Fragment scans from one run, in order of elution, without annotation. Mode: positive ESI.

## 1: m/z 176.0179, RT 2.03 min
m/z	170.967	156.968	152.957	148.983	140.964	138.967	135.000	134.980	134.948	125.998	125.007	106.998	103.997	102.977	97.018	97.003	90.953	88.959	84.966	84.925	79.007	74.961
rel. int.	0.135	0.491	0.098	0.074	0.111	0.193	0.167	0.087	0.278	0.124	0.207	0.070	0.120	0.226	0.393	0.200	0.104	0.183	1.000	0.072	0.154	0.072

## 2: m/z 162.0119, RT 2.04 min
m/z	152.955	145.961	143.987	142.990	136.950	135.954	134.965	133.985	133.107	124.979	124.922	116.978	116.940	115.966	115.015	106.968	104.003	97.001	94.997	90.957	85.971	84.967
rel. int.	0.218	0.107	0.221	0.806	0.084	0.096	0.102	1.000	0.093	0.170	0.107	0.146	0.084	0.116	0.107	0.090	0.385	0.099	0.084	0.155	0.084	0.448

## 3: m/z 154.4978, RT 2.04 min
m/z	147.001	142.991	138.907	137.967	136.946	134.999	134.945	133.984	126.122	124.980	115.977	109.008	105.024	105.006	104.003	100.028	99.007	97.012	94.995	93.026	85.994	79.004
rel. int.	0.063	1.000	0.065	0.050	0.048	0.108	0.136	0.417	0.050	0.091	0.117	0.052	0.054	0.054	0.113	0.050	0.063	0.059	0.073	0.052	0.113	0.093

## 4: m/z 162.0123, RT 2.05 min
m/z	154.976	154.963	152.956	146.067	143.993	142.990	134.938	134.132	133.987	133.010	128.029	126.978	125.009	124.980	115.973	111.009	104.004	98.978	97.944	94.995	91.956	84.966
rel. int.	0.083	0.050	0.192	0.052	0.078	1.000	0.097	0.118	0.467	0.054	0.058	0.078	0.048	0.172	0.103	0.062	0.285	0.062	0.054	0.099	0.050	0.310

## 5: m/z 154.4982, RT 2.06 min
m/z	152.954	151.012	142.989	135.944	135.004	134.948	133.986	117.940	115.976	109.072	106.969	106.007	104.001	102.955	100.030	99.020	98.038	97.017	95.000	92.955	90.955	78.993
rel. int.	0.218	0.093	0.765	0.093	0.307	0.533	1.000	0.080	0.156	0.107	0.276	0.142	0.129	0.111	0.093	0.133	0.089	0.080	0.160	0.151	0.147	0.333

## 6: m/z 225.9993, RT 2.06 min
m/z	211.109	206.963	202.988	201.946	192.997	188.977	184.974	181.950	174.989	158.995	156.982	152.960	151.941	131.984	129.079	119.968	116.974	116.941	102.973	98.980	94.998	84.967
rel. int.	0.095	0.075	0.119	0.119	0.112	0.173	0.393	0.078	1.000	0.085	0.125	0.163	0.139	0.112	0.102	0.088	0.102	0.098	0.071	0.098	0.108	0.119

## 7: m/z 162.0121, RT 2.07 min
m/z	152.964	142.990	136.948	135.011	134.959	134.028	133.986	132.973	116.979	115.003	111.054	110.968	107.957	106.969	104.002	103.012	97.001	94.994	86.981	85.987	84.965	78.991
rel. int.	0.049	1.000	0.057	0.053	0.100	0.051	0.327	0.055	0.057	0.067	0.057	0.051	0.057	0.126	0.173	0.051	0.071	0.077	0.047	0.057	0.124	0.083

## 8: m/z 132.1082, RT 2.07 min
m/z	128.968	125.992	124.979	120.986	115.975	113.006	104.935	104.003	103.985	102.977	97.006	94.994	86.998	86.974	86.959	86.105	84.967	78.995	75.036
rel. int.	0.051	0.030	0.160	0.170	0.053	0.061	0.036	0.292	0.065	0.320	0.051	0.057	0.044	0.048	0.044	0.139	1.000	0.059	0.048

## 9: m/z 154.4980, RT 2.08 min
m/z	152.959	147.000	142.990	134.947	133.988	126.005	122.007	119.023	115.972	113.008	106.968	104.001	98.999	97.002	94.995	88.993	79.007
rel. int.	0.163	0.030	1.000	0.055	0.322	0.036	0.069	0.039	0.033	0.038	0.075	0.071	0.032	0.039	0.036	0.039	0.042

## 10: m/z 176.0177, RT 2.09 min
m/z	170.967	158.974	156.969	153.955	153.006	144.987	141.962	138.962	138.945	135.983	134.996	134.949	133.983	125.009	112.974	106.997	97.009	95.016	90.953	89.945	84.967	79.005
rel. int.	0.151	0.454	0.980	0.120	0.159	0.186	0.151	0.151	0.120	0.112	0.159	0.155	0.128	0.415	0.112	0.372	0.302	0.267	0.136	0.128	1.000	0.120

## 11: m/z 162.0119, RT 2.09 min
m/z	150.953	148.998	145.049	142.990	135.020	134.947	133.984	127.003	122.078	121.095	119.092	118.977	118.035	116.978	113.005	105.002	104.002	102.977	98.979	97.000	84.967	78.993
rel. int.	0.042	0.049	0.044	1.000	0.101	0.156	0.536	0.042	0.044	0.044	0.045	0.054	0.060	0.042	0.097	0.047	0.147	0.052	0.052	0.085	0.281	0.045

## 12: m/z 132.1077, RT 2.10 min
m/z	125.000	123.022	120.984	113.010	106.967	105.008	104.920	104.008	102.978	99.010	95.001	89.969	86.103	84.966
rel. int.	0.042	0.042	0.103	0.056	0.042	0.065	0.043	0.038	0.218	0.059	0.077	0.033	0.076	1.000

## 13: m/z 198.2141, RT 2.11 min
m/z	194.996	194.964	188.980	176.985	174.981	162.942	156.962	152.959	146.026	140.157	138.956	134.948	133.988	126.133	113.971	100.121	98.108	96.088	84.968	83.095	79.064	79.003
rel. int.	0.188	0.125	0.332	0.359	1.000	0.129	0.246	0.348	0.129	0.223	0.172	0.109	0.129	0.191	0.125	0.160	0.156	0.121	0.801	0.125	0.129	0.129

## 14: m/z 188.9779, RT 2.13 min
m/z	186.944	182.962	172.975	163.031	156.987	149.939	141.968	131.981	121.970	119.073	118.947	115.976	113.968	110.018	102.973	100.995	97.975	97.084	97.013	86.032	84.967	78.012
rel. int.	0.060	0.090	0.096	0.075	0.099	0.081	0.063	0.102	0.078	0.081	0.072	0.093	0.057	0.060	0.129	0.066	0.060	0.108	0.084	0.078	1.000	0.084

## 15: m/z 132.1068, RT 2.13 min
m/z	132.107	124.973	123.021	120.992	116.993	114.980	104.097	104.003	102.975	97.000	94.997	90.062	87.001	86.104	84.967
rel. int.	0.034	0.035	0.049	0.053	0.035	0.034	0.049	0.198	0.091	0.067	0.039	0.032	0.104	0.067	1.000

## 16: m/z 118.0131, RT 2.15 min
m/z	115.009	113.009	105.882	104.003	99.023	97.002	94.997	85.990	78.993
rel. int.	0.061	0.287	0.033	1.000	0.046	0.091	0.308	0.034	0.046

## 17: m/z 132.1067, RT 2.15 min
m/z	124.977	117.017	113.000	110.980	106.971	105.997	104.003	102.978	98.002	97.014	95.996	95.000	93.007	90.981	88.917	87.005	86.103	85.993	84.968	84.088	84.020	80.994
rel. int.	0.078	0.104	0.069	0.063	0.072	0.069	0.152	0.304	0.069	0.152	0.104	0.119	0.057	0.063	0.063	0.113	0.331	0.167	1.000	0.075	0.113	0.078

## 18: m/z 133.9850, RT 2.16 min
m/z	133.987	124.981	120.933	116.990	116.939	115.970	107.052	107.008	104.005	97.015	96.998	94.997	85.995	78.991
rel. int.	1.000	0.535	0.093	0.068	0.076	0.169	0.087	0.042	0.225	0.076	0.054	0.079	0.138	0.056

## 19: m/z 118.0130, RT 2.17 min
m/z	104.003	97.036	97.001	94.999	86.989	85.991	78.990
rel. int.	1.000	0.081	0.160	0.241	0.076	0.090	0.084

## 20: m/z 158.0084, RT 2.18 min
m/z	144.982	143.986	143.028	142.989	135.982	134.991	134.947	134.094	133.986	125.010	124.981	116.982	115.975	107.956	106.999	104.004	102.973	102.020	97.014	88.981	85.993	79.005
rel. int.	0.051	0.147	0.053	1.000	0.057	0.051	0.129	0.074	0.608	0.202	0.209	0.292	0.094	0.049	0.200	0.198	0.051	0.053	0.448	0.051	0.070	0.215

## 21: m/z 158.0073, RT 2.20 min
m/z	143.993	142.991	138.970	134.056	133.985	130.070	125.964	125.010	124.981	123.035	118.113	116.982	113.968	109.038	106.997	105.963	98.992	97.973	97.014	90.955	83.989	79.005
rel. int.	0.100	0.747	0.144	0.112	0.509	0.094	0.097	0.666	0.381	0.106	0.125	0.181	0.097	0.122	0.353	0.097	0.141	0.119	0.672	0.256	0.097	1.000

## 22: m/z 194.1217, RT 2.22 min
m/z	194.123	184.942	170.964	153.016	136.056	135.050	107.056	102.979	101.003	79.064
rel. int.	0.224	0.031	0.043	0.035	0.052	1.000	0.732	0.032	0.033	0.058

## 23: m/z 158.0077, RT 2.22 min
m/z	151.982	148.943	143.019	142.990	133.984	130.073	125.965	125.009	124.983	116.983	108.961	106.998	106.972	104.002	102.978	97.014	95.056	90.953	88.990	85.993	79.004	74.938
rel. int.	0.152	0.130	0.170	0.982	0.924	0.166	0.157	0.475	0.157	0.265	0.135	0.628	0.130	0.247	0.188	0.605	0.170	0.126	0.144	0.130	1.000	0.144

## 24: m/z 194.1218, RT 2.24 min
m/z	194.119	174.988	166.011	158.999	152.957	151.915	135.048	135.026	130.028	128.991	123.006	122.975	113.015	107.057	105.024	105.008	102.977	91.060	86.100	84.968	82.025	79.061
rel. int.	0.312	0.047	0.072	0.044	0.093	0.040	1.000	0.040	0.044	0.064	0.053	0.068	0.049	0.483	0.047	0.047	0.042	0.068	0.049	0.042	0.066	0.051

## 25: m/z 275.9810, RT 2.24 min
m/z	253.968	252.964	235.954	234.955	230.933	212.922	206.094	204.196	198.932	188.980	188.068	180.944	172.960	160.038	159.026	135.074	133.991	129.111	120.087	110.073	86.104	84.087
rel. int.	0.060	0.262	0.096	1.000	0.088	0.035	0.039	0.037	0.068	0.044	0.035	0.094	0.053	0.032	0.035	0.034	0.045	0.083	0.079	0.065	0.058	0.109

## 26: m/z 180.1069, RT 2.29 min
m/z	174.986	170.971	138.967	138.059	137.072	130.015	123.050	121.090	121.060	120.958	120.087	119.084	116.938	105.037	103.061	96.054	95.055	93.077	91.063	90.956	84.969	84.087
rel. int.	0.081	0.098	0.056	0.053	0.046	0.047	0.047	0.130	0.096	0.081	1.000	0.052	0.076	0.085	0.471	0.049	0.084	0.084	0.050	0.049	0.088	0.085

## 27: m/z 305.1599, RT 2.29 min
m/z	305.162	303.138	263.904	260.921	256.185	235.933	227.890	199.105	178.101	157.090	150.976	146.061	125.077	121.041	120.085	110.077	108.087	95.071	92.053	86.103	85.085	84.088
rel. int.	1.000	0.170	0.498	0.213	0.138	0.158	0.257	0.194	0.158	0.130	0.170	0.130	0.126	0.241	0.775	0.360	0.130	0.126	0.134	0.494	0.158	0.198

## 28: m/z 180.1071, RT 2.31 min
m/z	174.989	158.975	147.030	147.002	138.972	136.959	136.054	121.040	120.085	107.971	105.051	103.061	102.051	97.975	97.014	95.056	94.996	92.064	90.953	84.968	81.043	77.014
rel. int.	0.489	0.278	0.150	0.251	0.123	0.150	0.211	0.119	1.000	0.119	0.163	0.463	0.185	0.203	0.128	0.172	0.132	0.123	0.123	0.273	0.119	0.123

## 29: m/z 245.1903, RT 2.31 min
m/z	217.052	196.068	193.063	176.985	175.982	165.097	163.042	156.957	149.101	144.973	135.030	124.024	113.077	107.063	95.068	91.060	88.030	86.104	85.036	84.088	84.052	79.061
rel. int.	0.113	0.139	0.180	0.094	0.117	0.094	0.128	0.132	0.135	0.139	0.128	0.124	0.124	0.128	0.195	0.094	0.211	1.000	0.688	0.211	0.105	0.094

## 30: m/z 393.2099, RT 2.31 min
m/z	393.210	306.822	279.139	244.173	230.938	192.083	176.871	164.996	136.083	132.111	129.108	121.090	120.087	117.076	116.082	110.076	102.065	91.060	86.105	84.088	84.052	83.069
rel. int.	1.000	0.037	0.036	0.037	0.033	0.037	0.034	0.046	0.116	0.046	0.047	0.052	0.117	0.059	0.052	0.159	0.039	0.075	0.197	0.229	0.114	0.049

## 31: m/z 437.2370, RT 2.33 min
m/z	437.237	311.151	296.096	228.065	194.065	155.087	147.050	130.102	130.069	129.106	127.091	127.039	125.004	120.087	119.057	110.077	102.060	95.060	91.060	86.103	84.088	84.050
rel. int.	1.000	0.068	0.054	0.039	0.039	0.038	0.043	0.040	0.067	0.079	0.049	0.081	0.051	0.153	0.053	0.077	0.071	0.048	0.049	0.192	0.190	0.059

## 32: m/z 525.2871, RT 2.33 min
m/z	525.288	523.256	430.698	258.159	254.123	199.127	153.072	152.088	141.998	141.107	136.081	129.110	120.086	116.079	112.091	112.048	110.078	91.061	86.104	84.089	84.053	81.076
rel. int.	1.000	0.029	0.032	0.041	0.037	0.036	0.030	0.034	0.032	0.035	0.062	0.088	0.092	0.032	0.045	0.035	0.165	0.067	0.146	0.076	0.057	0.051

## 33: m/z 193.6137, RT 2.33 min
m/z	191.048	175.101	165.026	146.064	135.049	134.946	128.054	127.036	126.028	119.092	107.056	94.074	93.052	92.066	91.061	76.046
rel. int.	0.047	0.037	0.042	0.056	0.174	0.037	0.049	0.050	0.031	0.038	0.095	0.037	0.034	0.136	1.000	0.065

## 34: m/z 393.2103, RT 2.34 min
m/z	393.211	391.189	386.183	367.178	358.069	257.093	235.095	231.065	226.069	166.104	145.088	132.085	125.006	124.024	120.086	110.077	103.062	95.068	87.108	86.103	84.088	84.048
rel. int.	1.000	0.092	0.105	0.108	0.118	0.097	0.100	0.095	0.113	0.108	0.089	0.134	0.111	0.092	0.397	0.274	0.111	0.150	0.100	0.384	0.334	0.147

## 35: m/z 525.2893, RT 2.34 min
m/z	525.287	407.187	278.121	231.082	226.169	202.072	185.100	183.081	171.120	159.096	155.089	130.074	129.108	127.091	125.007	120.087	110.077	101.113	91.061	86.103	84.088	84.052
rel. int.	1.000	0.048	0.044	0.048	0.062	0.044	0.045	0.047	0.047	0.052	0.053	0.068	0.138	0.047	0.044	0.417	0.196	0.047	0.048	0.403	0.269	0.097

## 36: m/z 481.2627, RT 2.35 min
m/z	481.262	479.248	330.111	325.095	228.075	225.099	217.139	195.081	184.076	181.100	173.026	136.080	130.071	129.108	120.088	110.079	98.987	91.063	86.105	86.024	84.090	84.050
rel. int.	1.000	0.054	0.050	0.061	0.056	0.050	0.062	0.071	0.049	0.098	0.052	0.107	0.118	0.167	0.180	0.082	0.066	0.067	0.102	0.061	0.130	0.060

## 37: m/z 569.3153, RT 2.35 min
m/z	569.316	311.146	290.098	279.086	258.110	223.179	219.028	183.161	146.061	141.108	136.081	129.107	120.086	115.092	112.090	110.078	104.057	97.111	91.060	86.103	84.085	84.056
rel. int.	1.000	0.045	0.045	0.041	0.059	0.041	0.056	0.040	0.053	0.076	0.116	0.076	0.138	0.062	0.046	0.097	0.055	0.041	0.055	0.268	0.071	0.046

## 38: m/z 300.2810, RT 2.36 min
m/z	300.280	275.198	264.745	264.240	263.737	261.184	235.170	209.155	205.127	193.119	179.109	165.087	153.089	144.108	140.150	139.078	134.076	127.077	123.123	109.083	84.088	81.077
rel. int.	0.521	0.406	0.101	0.161	0.127	0.141	1.000	0.533	0.092	0.107	0.228	0.096	0.092	0.099	0.478	0.176	0.399	0.172	0.165	0.102	0.347	0.312

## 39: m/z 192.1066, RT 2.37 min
m/z	192.106	188.978	181.079	150.096	149.088	149.064	143.162	135.069	135.051	134.064	131.059	131.008	127.044	127.013	126.082	119.032	108.087	107.079	107.054	106.079	99.015	91.062
rel. int.	1.000	0.023	0.068	0.430	0.122	0.024	0.029	0.046	0.037	0.150	0.026	0.022	0.040	0.022	0.023	0.027	0.068	0.091	0.041	0.030	0.022	0.245

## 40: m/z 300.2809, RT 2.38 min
m/z	300.281	276.202	275.204	263.737	261.188	259.169	235.169	209.156	179.108	153.094	141.152	140.149	139.080	134.078	127.079	123.122	111.071	109.081	85.058	84.089	83.094	81.077
rel. int.	0.204	0.097	0.241	0.097	0.202	0.103	1.000	0.530	0.270	0.260	0.084	0.538	0.081	0.191	0.262	0.100	0.195	0.091	0.207	0.436	0.107	0.241

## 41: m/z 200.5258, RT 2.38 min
m/z	194.996	193.122	181.990	179.106	176.985	171.133	160.068	159.064	151.103	140.148	139.078	134.080	133.013	127.081	124.091	123.123	109.082	85.058	84.087	83.093	82.048	81.078
rel. int.	0.400	0.200	0.213	0.383	0.539	0.648	0.200	0.317	0.365	1.000	0.496	0.330	0.209	0.261	0.270	0.313	0.222	0.344	0.478	0.539	0.217	0.943

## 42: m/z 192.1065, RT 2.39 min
m/z	192.107	189.047	186.943	174.099	151.105	151.033	150.095	149.090	148.078	148.057	135.048	134.066	134.030	110.067	108.087	107.081	106.070	105.040	94.039	91.063	88.004	83.057
rel. int.	1.000	0.064	0.029	0.102	0.032	0.037	0.215	0.230	0.033	0.025	0.041	0.210	0.033	0.024	0.087	0.082	0.043	0.041	0.044	0.146	0.027	0.028

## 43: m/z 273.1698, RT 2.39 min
m/z	273.170	271.156	266.836	252.966	248.939	235.938	234.956	223.084	222.131	221.071	186.993	175.122	164.022	162.043	139.056	134.097	123.085	116.073	115.011	110.077	105.079	85.022
rel. int.	1.000	0.198	0.082	0.092	0.189	0.077	0.275	0.087	0.079	0.082	0.094	0.082	0.094	0.092	0.084	0.087	0.077	0.092	0.099	0.107	0.102	0.124

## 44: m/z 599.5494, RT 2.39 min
m/z	599.548	597.337	597.309	487.422	486.424	460.409	432.164	374.300	348.290	261.180	235.167	209.158	140.149	129.104	120.087	110.078	101.079	98.065	89.068	86.105	85.093	84.089
rel. int.	1.000	0.122	0.205	0.146	0.084	0.085	0.096	0.092	0.092	0.085	0.108	0.110	0.561	0.092	0.183	0.283	0.075	0.087	0.104	0.266	0.081	0.154

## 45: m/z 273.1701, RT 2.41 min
m/z	273.171	252.966	234.952	178.975	173.054	171.039	164.076	161.119	160.089	159.008	150.112	138.104	136.127	131.003	130.072	125.065	124.115	111.051	110.068	109.110	91.061	81.077
rel. int.	1.000	0.140	0.113	0.081	0.086	0.183	0.092	0.094	0.089	0.105	0.081	0.108	0.113	0.081	0.175	0.092	0.089	0.140	0.132	0.094	0.167	0.154

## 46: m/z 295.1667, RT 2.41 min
m/z	278.160	277.154	269.922	235.967	202.932	194.952	177.026	176.943	158.992	158.933	158.013	146.063	139.054	137.051	122.048	121.045	103.062	93.050	90.978	82.064	81.077	79.064
rel. int.	0.172	0.240	0.224	0.177	0.167	0.224	0.255	0.198	0.208	0.333	0.292	0.167	1.000	0.760	0.271	0.604	0.297	0.469	0.167	0.182	0.276	0.234

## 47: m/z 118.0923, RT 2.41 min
m/z	118.092	115.009	113.991	104.008	103.063	96.998	94.993	85.993	78.993	76.940
rel. int.	1.000	0.095	0.051	0.168	0.058	0.099	0.142	0.131	0.084	0.175

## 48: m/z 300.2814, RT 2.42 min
m/z	275.202	261.187	259.170	235.170	219.141	209.153	204.116	203.111	174.133	172.960	165.098	153.092	140.150	139.078	134.075	110.078	107.094	94.049	91.064	84.089	81.077	79.061
rel. int.	0.502	0.303	0.183	1.000	0.187	0.764	0.187	0.203	0.178	0.183	0.228	0.336	0.942	0.228	0.249	0.311	0.224	0.261	0.440	0.461	0.560	0.187

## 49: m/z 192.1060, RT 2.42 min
m/z	192.107	186.992	181.008	176.978	155.044	150.094	149.087	147.040	134.066	133.022	132.963	131.038	130.073	125.021	124.036	108.092	107.080	107.053	106.071	100.037	99.003	93.077
rel. int.	1.000	0.078	0.081	0.064	0.126	0.452	0.081	0.112	0.196	0.120	0.070	0.112	0.142	0.067	0.078	0.084	0.089	0.129	0.095	0.126	0.089	0.089

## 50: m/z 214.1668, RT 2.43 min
m/z	199.143	197.091	169.050	158.019	145.046	144.982	142.991	136.863	131.033	129.063	128.076	127.081	124.052	121.031	120.987	113.025	102.977	97.029	84.968	81.079	78.023	75.035
rel. int.	0.096	0.081	0.087	0.108	0.075	0.081	0.105	0.120	0.135	0.090	0.081	0.075	0.114	0.084	0.102	0.090	0.234	0.111	1.000	0.147	0.090	0.126

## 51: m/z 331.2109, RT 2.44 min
m/z	331.212	329.203	244.037	230.043	215.064	204.948	193.172	185.973	184.959	180.074	176.033	158.099	148.097	136.067	127.037	127.011	125.066	125.009	120.084	93.057	86.104	85.037
rel. int.	1.000	0.151	0.049	0.043	0.043	0.072	0.050	0.043	0.072	0.045	0.039	0.041	0.055	0.042	0.047	0.042	0.065	0.043	0.043	0.054	0.099	0.068

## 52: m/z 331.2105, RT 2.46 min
m/z	331.212	329.229	329.187	262.964	213.045	209.009	207.137	204.950	203.067	190.966	186.999	184.956	177.051	139.047	137.014	125.007	123.083	121.033	120.089	106.081	98.982	93.054
rel. int.	1.000	0.090	0.203	0.090	0.072	0.077	0.129	0.072	0.074	0.131	0.081	0.147	0.114	0.074	0.070	0.077	0.094	0.083	0.090	0.094	0.079	0.098

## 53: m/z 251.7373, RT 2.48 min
m/z	251.740	236.171	235.172	234.951	217.126	209.155	205.125	193.125	176.095	159.131	153.099	152.123	139.079	134.079	127.079	126.004	118.954	105.996	95.093	85.056	81.078	79.065
rel. int.	0.289	0.207	0.566	0.118	0.143	1.000	0.126	0.134	0.235	0.207	0.112	0.106	0.431	0.336	0.558	0.104	0.140	0.118	0.277	0.126	0.112	0.219

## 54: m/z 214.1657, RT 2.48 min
m/z	212.038	202.034	190.002	186.998	184.025	173.138	170.052	158.996	133.038	131.063	128.994	125.992	117.076	110.067	108.051	102.977	95.021	92.058	84.966	79.062	79.029	75.030
rel. int.	0.298	0.143	0.129	0.136	0.136	0.188	0.188	0.180	0.151	0.151	0.125	0.158	0.132	0.232	0.467	0.202	0.162	0.644	1.000	0.184	0.482	0.191

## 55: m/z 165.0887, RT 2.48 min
m/z	146.101	144.003	142.974	136.055	133.981	132.968	131.058	124.091	122.101	120.987	120.089	112.021	107.080	103.061	102.974	97.028	95.055	95.013	94.010	86.009	84.967	77.012
rel. int.	0.056	0.049	0.054	0.052	0.109	0.052	0.052	0.072	0.113	0.060	0.109	0.089	0.231	0.047	0.128	0.080	0.054	0.138	0.058	0.052	1.000	0.060

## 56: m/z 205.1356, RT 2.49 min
m/z	205.137	199.025	183.020	178.125	170.969	167.027	163.084	159.052	152.961	132.086	125.001	123.034	116.952	108.050	105.059	103.061	99.015	97.982	97.039	92.054	84.966	81.079
rel. int.	1.000	0.042	0.044	0.411	0.042	0.041	0.060	0.047	0.042	0.056	0.097	0.047	0.041	0.066	0.059	0.042	0.040	0.048	0.064	0.075	0.081	0.104

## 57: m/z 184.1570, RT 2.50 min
m/z	184.155	165.015	157.144	157.051	156.142	134.951	126.972	123.087	118.065	117.009	116.979	115.984	115.016	113.082	105.946	102.975	95.092	95.022	85.071	84.087	80.060	79.062
rel. int.	0.233	0.158	0.340	0.146	1.000	0.138	0.205	0.225	0.115	0.123	0.115	0.130	0.103	0.123	0.174	0.142	0.182	0.182	0.399	0.127	0.115	0.115

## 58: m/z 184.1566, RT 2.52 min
m/z	184.156	172.051	169.969	159.020	156.969	156.144	153.105	132.030	126.972	124.950	122.974	117.987	116.980	111.050	102.978	95.957	91.063	85.073	84.964	83.094	81.078	77.013
rel. int.	0.346	0.099	0.087	0.090	0.119	1.000	0.142	0.087	0.227	0.090	0.119	0.096	0.459	0.084	0.090	0.096	0.108	0.471	0.198	0.087	0.096	0.096

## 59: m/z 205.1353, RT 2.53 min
m/z	205.134	201.052	187.061	178.125	170.970	167.031	162.144	157.022	156.979	152.075	146.060	145.027	139.009	120.991	118.074	116.992	115.014	108.967	88.998	88.961	84.968	74.982
rel. int.	1.000	0.029	0.035	0.302	0.040	0.047	0.028	0.030	0.028	0.028	0.038	0.040	0.028	0.034	0.032	0.039	0.031	0.035	0.109	0.034	0.122	0.029

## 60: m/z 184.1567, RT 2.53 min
m/z	184.160	179.034	174.968	161.002	157.027	156.141	142.990	134.983	125.000	120.991	118.968	117.982	116.978	115.011	113.976	112.999	97.036	85.073	84.969	83.063	79.063	74.962
rel. int.	0.404	0.162	0.151	0.157	0.187	1.000	0.480	0.323	0.182	0.131	0.141	0.187	0.712	0.222	0.217	0.268	0.202	0.687	0.136	0.157	0.177	0.131

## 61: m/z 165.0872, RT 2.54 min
m/z	152.991	151.077	147.037	143.088	142.996	137.102	136.081	125.990	125.050	124.095	122.103	121.091	121.028	116.974	107.083	103.014	102.976	95.017	94.996	91.028	84.967	76.939
rel. int.	0.083	0.092	0.069	0.076	0.158	0.092	0.083	0.063	0.109	0.089	0.083	0.083	0.096	0.112	0.092	0.099	0.188	0.393	0.059	0.092	1.000	0.089

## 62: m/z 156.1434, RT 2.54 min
m/z	151.034	150.975	142.071	141.057	139.012	133.051	124.061	116.975	114.956	111.051	111.000	104.020	103.019	100.945	99.094	96.018	95.016	92.931	86.008	82.036	79.027	77.005
rel. int.	0.099	0.121	0.060	0.140	0.131	0.093	0.104	0.088	0.173	0.090	0.071	0.151	0.088	0.060	0.074	0.131	1.000	0.085	0.093	0.118	0.085	0.088

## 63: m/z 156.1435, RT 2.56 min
m/z	152.997	149.008	142.073	134.989	133.069	132.866	118.950	117.082	111.061	111.023	108.966	104.021	96.022	95.016	93.961	90.961	88.995	86.011	85.952	79.063	77.995	77.006
rel. int.	0.067	0.084	0.155	0.208	0.071	0.053	0.055	0.058	0.058	0.098	0.075	0.075	0.078	1.000	0.053	0.062	0.053	0.390	0.098	0.053	0.073	0.306

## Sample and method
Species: Mus musculus
Mass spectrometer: impact
Material: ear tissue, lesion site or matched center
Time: 8 weeks post-infection
Treatment: Leishmania major infection
Extract: organic (dichloromethane:methanol 3:1)
Title: Leishmania major ear infection Apr 2017
